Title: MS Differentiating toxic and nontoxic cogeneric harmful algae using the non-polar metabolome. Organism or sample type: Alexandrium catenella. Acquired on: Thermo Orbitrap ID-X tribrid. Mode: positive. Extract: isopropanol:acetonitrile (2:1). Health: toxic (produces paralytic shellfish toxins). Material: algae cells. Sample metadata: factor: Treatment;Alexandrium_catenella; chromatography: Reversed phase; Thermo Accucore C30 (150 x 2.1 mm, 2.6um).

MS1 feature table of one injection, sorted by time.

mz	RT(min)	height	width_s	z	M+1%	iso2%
1631.319	7.28	5.6e5	2	-	-	-
841.690	7.28	5.1e5	4	-	-	-
1325.027	7.28	5.1e5	2	1	76	-
810.718	7.28	4.7e5	4	-	-	-
870.755	7.29	4.2e6	3	1	68	22
912.708	7.29	3.9e6	4	-	-	-
942.746	7.29	3.5e6	4	-	-	-
762.661	7.29	2.9e6	4	1	47	-
791.616	7.29	2.3e6	4	1	67	23
920.828	7.29	1.1e6	4	1	69	-
817.632	7.29	9.9e5	3	1	38	-
842.745	7.29	8.9e5	3	1	42	-
1407.065	7.29	8.1e5	4	1	106	-
870.718	7.29	7.9e5	3	-	-	-
1452.984	7.29	7.4e5	5	1	107	-
698.630	7.29	7.2e5	3	1	48	-
493.408	7.29	6.5e5	7	-	-	-
1423.133	7.29	5.8e5	3	1	74	-
842.724	7.29	5.4e5	3	-	-	-
832.740	7.29	5.4e5	3	1	76	-
1867.387	7.29	3.7e5	3	-	-	-
478.389	7.30	3.9e6	14	-	-	-
1074.849	7.30	3.5e6	3	1	78	36
1018.786	7.30	2.1e6	2	1	61	27
882.755	7.30	1.8e6	6	1	57	-
896.770	7.30	9.4e5	7	1	71	-
1421.153	7.30	8.7e5	3	1	122	62
998.781	7.30	5.1e5	5	1	95	-
936.765	7.31	4.2e6	6	1	66	-
1045.725	7.31	4.2e6	3	1	81	28
995.710	7.31	3.4e6	3	1	78	25
764.677	7.31	2.1e6	4	1	42	-
1068.801	7.31	2.1e6	3	1	87	40
824.713	7.31	1.3e6	4	1	78	-
848.771	7.31	8.7e5	3	1	48	-
838.729	7.31	8.3e5	3	1	66	-
945.694	7.31	4.7e5	3	-	-	-
994.843	7.31	4.4e5	4	1	84	-
1911.443	7.31	3.9e5	3	1	146	-
1124.864	7.32	3.3e6	3	1	83	34
1006.843	7.32	1.7e6	4	1	76	-
834.755	7.32	1.3e6	3	1	66	-
1379.105	7.32	1.2e6	4	1	114	48
962.781	7.32	1.2e6	5	1	76	-
1020.859	7.32	1.1e6	3	1	60	-
980.828	7.32	6.8e5	4	1	71	-
952.739	7.32	6.4e5	3	1	55	-
1032.859	7.32	6.3e5	3	-	-	-
754.635	7.32	6.3e5	3	1	47	-
1142.367	7.32	4.6e5	2	1	94	-
1303.364	7.33	1.7e6	3	1	93	95
1416.030	7.33	8.4e5	5	1	80	52
870.667	7.33	7.7e5	7	-	-	-
893.743	7.33	6.2e5	5	-	-	-
1403.971	7.33	6.0e5	3	1	67	-
1937.458	7.33	5.8e5	3	-	-	-
926.723	7.34	1.7e6	3	1	55	-
1938.463	7.34	1.6e6	3	1	64	-
956.770	7.34	1.3e6	4	-	-	-
1564.147	7.34	8.0e5	4	1	35	-
1018.828	7.34	6.5e5	4	1	94	-
894.754	7.34	5.8e5	4	-	-	-
1888.447	7.34	5.8e5	3	-	-	-
1306.384	7.34	4.4e5	2	1	75	-
970.786	7.35	2.1e6	4	1	58	-
1790.352	7.35	1.0e6	4	1	107	64
1811.413	7.36	3.6e6	3	1	122	93
908.771	7.36	3.3e6	4	1	78	26
1785.397	7.36	2.7e6	3	1	123	91
948.802	7.36	2.3e6	5	1	71	30
1762.399	7.36	1.5e6	3	-	-	-
1735.381	7.36	9.9e5	3	1	133	85
1327.064	7.36	8.0e5	6	1	114	76
867.784	7.36	7.3e5	6	-	-	-
1709.366	7.36	4.1e5	3	-	-	-
1767.353	7.36	3.9e5	10	-	-	-
274.274	7.36	3.7e5	7	-	-	-
850.692	7.36	2.3e6	3	1	60	-
922.786	7.36	2.2e6	5	1	62	24
869.663	7.36	1.6e6	6	-	-	-
1816.368	7.36	1.6e6	3	1	102	65
876.708	7.36	1.4e6	4	-	-	-
750.661	7.36	1.0e6	3	-	-	-
1510.153	7.36	8.5e5	3	1	126	50
1563.143	7.36	8.1e5	4	-	-	-
844.651	7.36	7.8e5	4	-	-	-
1505.143	7.36	4.3e5	5	1	141	-
770.666	7.36	4.1e5	3	-	-	-
173.449	7.36	3.7e5	4	-	-	-
479.392	7.37	1.3e6	6	-	-	-
978.870	7.37	8.2e5	4	1	77	-
724.645	7.37	7.8e5	3	-	-	-
800.677	7.37	7.4e5	7	1	50	-
934.807	7.37	7.3e5	4	1	52	-
1685.364	7.37	5.7e5	5	1	147	77
822.718	7.37	5.2e5	3	-	-	-
921.774	7.37	4.8e5	9	-	-	-
987.666	7.37	4.5e5	5	-	-	-
913.747	7.38	1.4e6	3	-	-	-
1136.864	7.38	9.8e5	3	1	53	-
